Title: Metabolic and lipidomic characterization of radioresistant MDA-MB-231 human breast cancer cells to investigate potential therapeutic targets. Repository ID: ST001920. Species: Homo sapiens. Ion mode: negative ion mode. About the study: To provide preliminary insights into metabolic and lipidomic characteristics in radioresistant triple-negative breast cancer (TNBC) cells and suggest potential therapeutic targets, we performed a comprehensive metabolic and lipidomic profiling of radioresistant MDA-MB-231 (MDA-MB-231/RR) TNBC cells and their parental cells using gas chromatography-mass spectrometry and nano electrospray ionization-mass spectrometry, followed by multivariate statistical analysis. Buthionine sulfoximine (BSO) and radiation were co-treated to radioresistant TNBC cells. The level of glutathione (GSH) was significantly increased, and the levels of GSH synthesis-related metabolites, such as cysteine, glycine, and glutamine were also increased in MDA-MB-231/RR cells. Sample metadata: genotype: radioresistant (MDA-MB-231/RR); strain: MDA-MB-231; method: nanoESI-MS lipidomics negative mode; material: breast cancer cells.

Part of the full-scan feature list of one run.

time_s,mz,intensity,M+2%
106,864.6,3.2e3,-
106,719.8,3.2e3,-
106,641.0,2.8e3,-
106,805.4,2.7e3,-
106,608.1,6.6e3,-
106,609.4,5.3e3,-
106,598.2,5.0e3,-
106,559.8,4.5e3,-
106,1067.4,4.5e3,-
106,1069.0,3.1e3,-
106,644.2,2.9e3,-
106,1084.4,2.8e3,-
106,776.7,2.8e3,-
106,889.8,2.8e3,-
106,597.0,5.1e3,-
106,792.3,4.0e3,-
106,1038.6,3.1e3,-
106,1012.4,2.8e3,-
106,610.5,6.9e3,-
106,759.7,6.7e3,-
106,776.5,5.0e3,-
106,790.1,4.8e3,-
106,613.3,4.1e3,-
106,549.7,3.1e3,-
106,634.1,2.9e3,-
106,1061.5,2.8e3,-
107,887.6,6.5e3,-
107,591.8,4.9e3,-
107,1040.5,4.2e3,-
107,599.3,3.3e3,-
107,749.6,3.8e3,-
107,836.0,3.8e3,-
107,581.7,3.1e3,-
107,587.7,5.3e3,-
107,719.6,4.8e3,-
107,631.0,4.2e3,-
107,552.2,4.1e3,-
107,509.3,4.0e3,-
107,1042.2,3.6e3,-
107,861.6,3.6e3,-
107,831.3,3.0e3,-
107,806.9,5.5e3,-
107,610.9,5.5e3,-
107,819.4,4.9e3,-
107,566.7,4.9e3,-
107,819.5,4.5e3,-
107,628.5,3.6e3,-
107,1068.8,3.1e3,-
107,641.2,3.1e3,-
107,589.2,2.9e3,-
107,635.9,2.8e3,-
107,587.2,6.6e3,-
107,608.0,6.4e3,-
107,607.1,6.2e3,-
107,559.4,5.3e3,-
107,810.3,4.2e3,-
107,1039.8,3.6e3,-
107,835.5,4.3e3,-
107,577.3,3.9e3,-
107,748.3,3.4e3,-
107,579.6,3.2e3,-
107,816.4,3.1e3,-
107,549.4,3.1e3,-
107,568.1,6.5e3,-
107,607.6,5.4e3,-
107,1040.5,3.9e3,-
107,764.5,3.8e3,-
107,721.6,3.7e3,-
107,693.6,2.7e3,-
108,818.4,6.5e3,-
108,539.1,6.4e3,-
108,1067.2,4.5e3,-
108,576.2,4.2e3,-
108,1062.9,3.2e3,-
108,1070.3,3.0e3,-
108,793.4,2.9e3,-
108,642.0,3.2e3,-
108,588.9,3.2e3,-
108,1012.9,3.2e3,-
108,822.5,3.1e3,-
108,590.2,5.2e3,-
108,597.3,5.2e3,-
108,774.6,4.8e3,-
108,1065.7,4.3e3,-
108,593.5,3.6e3,-
108,1060.7,3.0e3,-
108,605.8,2.9e3,-
108,1014.5,2.8e3,-
108,1079.0,2.7e3,-
108,887.6,6.7e3,-
108,583.2,6.4e3,-
108,834.4,4.1e3,-
108,863.9,3.5e3,-
108,639.9,3.3e3,-
108,628.2,3.1e3,-
108,1059.7,2.8e3,-
108,835.4,5.0e3,-
108,762.4,4.7e3,-
108,757.9,4.7e3,-
108,883.6,4.2e3,-
108,765.5,3.3e3,-
108,639.0,2.8e3,-
108,785.3,6.2e3,-
108,721.6,4.0e3,-
108,1062.6,3.3e3,-
108,634.0,3.2e3,-
108,1014.5,3.0e3,-
108,838.5,2.8e3,-
108,615.7,5.9e3,-
108,576.0,5.4e3,-
108,578.5,5.4e3,-
108,592.9,3.4e3,-
108,633.5,3.3e3,-
108,757.6,3.2e3,-
108,534.3,3.0e3,-
108,1065.0,2.8e3,-
108,773.6,4.0e3,-
108,863.3,3.0e3,-
108,1060.6,2.9e3,-
108,842.4,2.8e3,-
108,873.4,2.7e3,-
109,789.3,6.7e3,-
109,810.8,3.8e3,-
109,1088.4,3.4e3,-
109,774.7,3.3e3,-
109,833.8,3.3e3,-
109,791.5,3.1e3,-
109,1042.4,2.7e3,-
109,580.6,4.1e3,-
109,775.5,4.1e3,-
109,617.2,3.9e3,-
109,722.6,3.9e3,-
109,808.2,6.7e3,-
109,759.7,6.0e3,-
109,616.9,4.7e3,-
109,599.6,3.6e3,-
109,633.2,3.6e3,-
109,1011.9,3.5e3,-
109,1067.1,3.3e3,-
109,807.4,6.7e3,-
109,863.6,5.5e3,-
109,579.1,4.6e3,-
109,1064.4,3.5e3,-
109,767.5,2.7e3,-
109,550.1,4.9e3,-
109,836.5,4.7e3,-
109,640.0,3.8e3,-
109,575.7,3.4e3,-
109,619.1,2.9e3,-
109,718.6,5.8e3,-
109,580.2,5.3e3,-
109,783.7,5.1e3,-
109,863.8,5.1e3,-
109,552.1,4.4e3,-
109,569.1,3.4e3,-
109,618.4,3.4e3,-
109,774.3,3.3e3,-
109,597.6,3.1e3,-
109,1069.4,2.9e3,-
109,605.0,2.7e3,-
109,558.8,6.6e3,-
109,749.5,4.0e3,-
109,883.7,3.7e3,-
109,808.2,6.5e3,-
109,607.0,6.2e3,-
109,887.6,6.2e3,-
109,861.7,3.9e3,-
109,844.4,3.3e3,-
109,1042.7,3.2e3,-
109,817.9,2.9e3,-
109,751.6,2.8e3,-
110,614.1,4.7e3,-
110,1035.7,2.8e3,-
110,537.7,4.4e3,-
110,590.2,4.4e3,-
110,809.8,4.1e3,-
110,509.2,4.1e3,-
110,720.6,3.7e3,-
110,625.9,3.6e3,-
110,1062.2,3.4e3,-
110,565.7,6.5e3,-
110,722.7,2.7e3,-
110,534.8,6.9e3,-
110,611.1,6.6e3,-
110,820.5,3.1e3,-
110,783.4,3.0e3,-
110,1000.2,2.8e3,-
110,615.5,5.7e3,-
110,594.9,5.6e3,-
110,557.0,4.5e3,-
110,716.5,3.8e3,-
110,831.5,3.7e3,-
110,550.4,3.7e3,-
110,744.6,3.2e3,-
110,616.2,6.9e3,-
110,785.2,5.1e3,-
110,588.1,5.1e3,-
110,809.2,5.1e3,-
110,551.2,4.8e3,-
110,540.1,4.3e3,-
